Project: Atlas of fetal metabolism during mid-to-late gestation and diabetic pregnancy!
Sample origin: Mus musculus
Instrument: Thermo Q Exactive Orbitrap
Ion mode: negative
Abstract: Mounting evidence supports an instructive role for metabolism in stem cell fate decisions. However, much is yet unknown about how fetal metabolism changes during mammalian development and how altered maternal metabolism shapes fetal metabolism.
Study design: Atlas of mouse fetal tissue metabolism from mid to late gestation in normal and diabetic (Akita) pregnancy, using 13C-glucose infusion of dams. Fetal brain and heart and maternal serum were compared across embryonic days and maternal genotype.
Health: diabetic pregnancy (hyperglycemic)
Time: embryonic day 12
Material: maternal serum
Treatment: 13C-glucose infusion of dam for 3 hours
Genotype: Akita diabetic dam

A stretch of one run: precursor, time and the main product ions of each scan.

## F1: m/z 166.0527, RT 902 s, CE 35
166.053 100
79.956 36
68.994 13
122.966 9
140.976 4
80.963 3
60.992 2
122.031 2

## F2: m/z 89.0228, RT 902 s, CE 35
89.023 100
71.012 5
73.010 4
87.007 4

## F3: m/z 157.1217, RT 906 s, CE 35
157.122 100
74.992 18
78.957 12
90.970 11
134.971 8
113.059 8
99.131 3
71.876 3
73.050 3
60.064 3

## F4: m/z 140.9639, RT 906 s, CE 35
74.992 100
75.993 8
56.994 3
140.965 2
117.039 2

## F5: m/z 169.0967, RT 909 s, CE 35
169.096 100
125.096 21
142.122 13
140.069 11
66.033 8
101.008 8

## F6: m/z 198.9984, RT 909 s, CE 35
128.995 100
68.994 29
58.992 21
146.986 17
154.958 14
78.957 4
176.941 3
181.133 3
180.941 3
180.955 2

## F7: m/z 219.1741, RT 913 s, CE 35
219.174 100
78.957 1

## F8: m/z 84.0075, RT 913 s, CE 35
52.405 100
61.105 77
51.573 71

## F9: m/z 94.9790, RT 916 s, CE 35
76.968 100
94.979 63

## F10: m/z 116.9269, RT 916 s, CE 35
116.927 100
60.992 32
99.924 16
72.968 15
73.028 13
74.992 4
59.012 2
57.893 2
71.049 1

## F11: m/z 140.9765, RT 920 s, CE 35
74.992 100
75.993 6
56.994 5

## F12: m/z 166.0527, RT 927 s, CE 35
166.053 100
79.956 34
68.994 12
122.966 9
140.976 5
80.964 3
60.992 3
56.994 1
122.032 1

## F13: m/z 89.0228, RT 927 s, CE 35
89.023 100
73.010 5
71.012 4
75.935 3

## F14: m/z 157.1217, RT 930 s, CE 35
157.122 100
74.992 13
78.957 9
90.970 7
113.059 6
134.971 5
74.023 5
95.048 3
90.898 3
72.890 3

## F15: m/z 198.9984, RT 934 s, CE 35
128.995 100
68.994 28
58.992 24
146.986 16
154.958 11
78.957 4
176.941 3

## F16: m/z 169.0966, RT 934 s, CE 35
169.097 100
125.096 11
149.112 7
153.092 6

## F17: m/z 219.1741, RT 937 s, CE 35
219.174 100
78.957 1

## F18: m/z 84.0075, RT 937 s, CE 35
81.348 100
57.773 98
76.057 96
65.945 94
58.756 85

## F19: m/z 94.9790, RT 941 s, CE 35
76.968 100
94.979 58

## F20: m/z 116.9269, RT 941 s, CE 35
116.927 100
60.992 68
72.968 24
73.028 19
99.924 18
74.992 6
59.012 3
71.049 2
75.098 2

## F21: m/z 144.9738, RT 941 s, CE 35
56.994 100
100.984 20
60.992 14
101.059 7
99.041 6
83.049 6
89.880 2
113.095 2
71.048 2

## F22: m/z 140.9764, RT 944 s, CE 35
74.992 100
75.993 8
56.994 8
122.966 4
60.992 3

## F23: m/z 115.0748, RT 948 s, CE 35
71.012 100
115.075 79
71.049 29
74.992 21
68.994 11
97.962 7
53.042 6
52.914 5

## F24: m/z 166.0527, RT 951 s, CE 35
166.053 100
79.956 35
122.966 20
68.994 15
140.976 9
60.992 5
80.963 3
122.031 1
56.994 1

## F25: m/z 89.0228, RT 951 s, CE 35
89.023 100
73.010 4
71.012 3
87.007 3

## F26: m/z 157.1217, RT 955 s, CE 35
157.122 100
113.059 13
90.970 12
74.992 8
134.971 7
74.023 6
78.957 5
70.884 3
61.039 3

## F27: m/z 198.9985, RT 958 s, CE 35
128.995 100
68.994 28
58.992 21
146.986 13
154.958 10
78.957 3
130.991 3
180.955 2

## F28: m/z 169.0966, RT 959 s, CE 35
169.097 100
125.095 17
71.012 8
142.123 8
111.844 7
89.917 6

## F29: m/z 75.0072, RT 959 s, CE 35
75.007 100
72.992 5
73.028 4
67.563 3
52.210 3

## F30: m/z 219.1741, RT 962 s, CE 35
219.174 100
219.090 1
219.218 1
219.139 1
219.271 1
219.248 1

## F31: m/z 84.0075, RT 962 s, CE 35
62.923 100
62.040 83
62.799 81
63.195 80
74.471 77
78.008 70

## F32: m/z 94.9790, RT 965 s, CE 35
76.968 100
94.979 60

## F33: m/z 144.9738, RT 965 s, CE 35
56.994 100
100.984 19
60.992 14
101.059 4
99.041 3
83.049 3

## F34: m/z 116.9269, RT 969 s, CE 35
116.927 100
60.992 41
99.924 17
72.968 16
73.028 14
74.992 4
59.012 3
79.920 2

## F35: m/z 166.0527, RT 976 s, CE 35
122.966 100
166.053 86
140.976 44
79.956 30
60.992 28
68.994 15
56.994 9
96.987 3
80.963 2
114.964 2

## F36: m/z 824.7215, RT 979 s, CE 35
612.793 100
506.828 50
188.938 41
166.052 38
718.764 27
400.864 24
790.611 22
365.345 18
60.920 14

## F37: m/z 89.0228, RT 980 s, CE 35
89.023 100
71.012 5
73.010 5
59.012 4

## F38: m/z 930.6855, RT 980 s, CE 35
718.758 100
824.726 51
612.793 48
166.053 38
843.952 24
206.947 23
325.943 22
264.288 21
70.102 20
171.945 18

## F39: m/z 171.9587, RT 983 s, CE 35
154.946 100
65.995 72
154.958 37
111.080 11
85.965 10

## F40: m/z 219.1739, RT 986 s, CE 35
219.174 100
219.258 1
219.210 1
219.076 1
219.128 1
219.100 1

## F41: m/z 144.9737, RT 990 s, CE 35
56.994 100
100.984 19
60.992 14

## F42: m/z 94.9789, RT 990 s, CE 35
76.968 100
94.979 68

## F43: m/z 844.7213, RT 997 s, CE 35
91.241 100
703.343 29
312.914 28
234.767 24
68.839 22

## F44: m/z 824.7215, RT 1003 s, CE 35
612.792 100
506.832 41
400.865 29
718.753 25
90.050 7

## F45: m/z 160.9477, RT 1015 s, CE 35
60.992 100
72.968 68
116.958 13

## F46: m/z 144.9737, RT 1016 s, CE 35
56.994 100
100.984 19
60.992 15
99.041 2

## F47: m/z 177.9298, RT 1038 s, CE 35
120.970 100
85.001 85
98.115 73
81.904 72
54.049 67
51.027 63
54.043 59

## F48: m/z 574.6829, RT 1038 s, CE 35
236.860 100
374.771 16
60.991 3
72.968 3
254.870 3
236.821 2

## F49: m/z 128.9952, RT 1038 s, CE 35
128.995 100
58.992 76
68.994 71
85.028 4
82.045 3
65.977 2
59.996 2

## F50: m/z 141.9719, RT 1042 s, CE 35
97.982 100
60.992 87
97.964 19
112.086 18
52.901 12

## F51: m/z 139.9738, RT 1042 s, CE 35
95.984 100
60.992 90
72.968 8
56.994 5
87.955 4

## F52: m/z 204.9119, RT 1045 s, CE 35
204.912 100
56.994 29
59.984 17
83.067 7
72.968 6
114.963 5
178.933 3
187.108 3

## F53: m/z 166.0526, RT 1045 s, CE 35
166.053 100
79.956 32
68.994 28
122.966 7
140.977 7
60.992 4
80.963 3
122.031 1
121.965 1
136.051 1

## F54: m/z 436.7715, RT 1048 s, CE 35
236.860 100
72.968 3
254.871 2

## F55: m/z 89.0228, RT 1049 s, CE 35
89.023 100
73.010 6
59.012 4
71.012 4

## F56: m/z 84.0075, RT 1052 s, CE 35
60.992 100
79.795 63
54.467 61
51.668 57
51.061 56
51.942 55

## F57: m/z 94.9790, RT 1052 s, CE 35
76.968 100
94.979 61

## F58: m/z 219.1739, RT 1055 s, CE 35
219.174 100
60.992 2

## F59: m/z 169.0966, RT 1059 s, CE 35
169.097 100
125.096 18
71.012 13

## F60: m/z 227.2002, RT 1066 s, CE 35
227.200 100
128.209 5
120.229 5
92.342 4
76.199 4
86.499 4
111.662 4
89.598 4
105.895 4
94.844 4

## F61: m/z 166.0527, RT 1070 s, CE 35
166.053 100
79.956 38
68.994 22
122.966 6
140.976 4
80.964 4
60.991 2
122.031 1

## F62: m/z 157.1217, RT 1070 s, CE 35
157.122 100
74.992 59
75.993 10
94.979 5
113.059 5
60.991 4
66.083 3
56.994 3
69.884 3
52.018 2

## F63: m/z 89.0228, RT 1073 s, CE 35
89.023 100
73.010 4
71.012 3
50.067 3

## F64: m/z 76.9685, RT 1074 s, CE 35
76.968 100
58.970 2
69.540 1
58.594 1
61.729 1
73.364 1
63.553 1

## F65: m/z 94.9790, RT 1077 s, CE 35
76.968 100
94.979 63

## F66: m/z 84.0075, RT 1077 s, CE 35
64.281 100
78.292 98
65.110 84
62.862 82

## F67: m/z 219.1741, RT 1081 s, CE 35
219.174 100
78.957 1

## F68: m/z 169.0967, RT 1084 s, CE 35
169.097 100
125.095 15
71.012 8
130.989 6
106.953 6

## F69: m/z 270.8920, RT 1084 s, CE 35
270.891 100
252.881 29
214.924 10
95.124 6
72.971 5

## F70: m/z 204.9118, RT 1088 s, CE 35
204.912 100
56.994 81
114.963 21
59.984 15
120.971 7
72.968 7
130.937 3
99.041 3
178.932 2

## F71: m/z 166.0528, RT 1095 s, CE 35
166.053 100
79.956 35
68.994 13
122.966 9
140.977 4
60.992 3
80.963 3
122.031 1
136.052 1
56.994 1

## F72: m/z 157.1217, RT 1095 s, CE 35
157.122 100
74.992 57
90.970 9
113.059 9
75.993 6
78.957 5
74.023 4
60.991 4
102.099 3

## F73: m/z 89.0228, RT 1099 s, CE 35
89.023 100
59.012 5
71.012 4
76.095 3

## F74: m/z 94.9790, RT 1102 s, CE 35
76.968 100
94.979 70

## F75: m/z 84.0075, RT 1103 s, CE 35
69.361 100
59.582 92
59.933 92
63.978 89
56.291 89
54.084 80
54.314 74

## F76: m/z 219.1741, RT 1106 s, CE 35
219.174 100
78.957 1
94.991 1

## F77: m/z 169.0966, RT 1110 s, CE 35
169.097 100
125.096 17
142.123 10

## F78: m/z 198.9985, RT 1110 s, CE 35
128.995 100
68.994 27
58.992 22
146.986 14
154.958 12
60.992 7
78.958 4
130.991 2
181.134 2

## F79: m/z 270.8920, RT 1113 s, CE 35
270.891 100
252.879 26
166.053 9
92.062 5

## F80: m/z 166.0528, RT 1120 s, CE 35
166.053 100
79.956 34
68.994 13
122.966 10
140.977 5
80.964 3
60.992 3
122.031 1
56.994 1

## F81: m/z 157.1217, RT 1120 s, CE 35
157.122 100
74.992 53
113.059 11
90.970 9
78.958 9
134.972 5
75.993 4
61.887 3
84.096 3

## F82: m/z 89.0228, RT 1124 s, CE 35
89.023 100
71.012 4
73.028 3
86.965 3

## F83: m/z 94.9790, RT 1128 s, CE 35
76.968 100
94.979 67

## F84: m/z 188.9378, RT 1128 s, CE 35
188.938 100
56.994 65
114.963 13
59.984 11
99.041 4
162.958 3
102.054 3
114.970 2
82.974 2

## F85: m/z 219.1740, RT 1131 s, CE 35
219.174 100
219.089 1
219.210 1
219.272 1
219.248 1
219.128 1

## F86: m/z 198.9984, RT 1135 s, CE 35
128.995 100
68.994 28
58.992 22
146.986 15
154.958 14
78.957 4
60.992 3
130.991 3
176.941 3

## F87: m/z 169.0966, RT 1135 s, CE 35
169.097 100
125.096 11
64.998 5

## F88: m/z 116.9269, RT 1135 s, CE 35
60.992 100
116.927 56
72.968 39
73.028 11
99.924 10
74.992 3
59.012 2

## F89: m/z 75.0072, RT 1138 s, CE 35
75.007 100
72.991 5
73.028 4
53.386 3
52.597 3

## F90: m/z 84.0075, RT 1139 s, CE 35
61.369 100
57.373 91
63.423 91
58.751 90
54.846 87
77.709 84

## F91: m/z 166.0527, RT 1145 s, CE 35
166.053 100
79.956 37
68.994 13
122.966 9
140.976 5
80.964 3
60.992 3
56.994 1
122.031 1

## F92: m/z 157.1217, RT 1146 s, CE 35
157.122 100
74.992 34
90.970 11
75.993 8
74.023 6
78.958 6
134.971 5
113.059 5
116.118 3

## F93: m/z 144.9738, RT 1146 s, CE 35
56.994 100
100.984 19
60.992 12
101.059 11
83.049 9
99.041 4
71.049 3
60.021 3

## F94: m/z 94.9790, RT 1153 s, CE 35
76.968 100
94.979 67

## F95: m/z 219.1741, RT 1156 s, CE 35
219.174 100
219.258 1
219.208 1
219.131 1
219.099 1
219.075 1

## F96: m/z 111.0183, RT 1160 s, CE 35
111.018 100
83.012 33
52.708 32
66.788 31
81.969 28

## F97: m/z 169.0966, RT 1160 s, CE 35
169.097 100
125.096 16
71.012 9
153.129 8
69.018 7
52.937 6

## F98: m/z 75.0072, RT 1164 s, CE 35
75.007 100
73.028 3
72.991 3
51.726 3

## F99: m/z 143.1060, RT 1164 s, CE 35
143.106 100
76.990 39
78.998 10
99.044 10
73.028 8
83.048 5

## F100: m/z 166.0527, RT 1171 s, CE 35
166.053 100
79.956 37
68.994 14
122.966 11
140.977 4
60.992 3
80.964 2
56.994 1
122.031 1
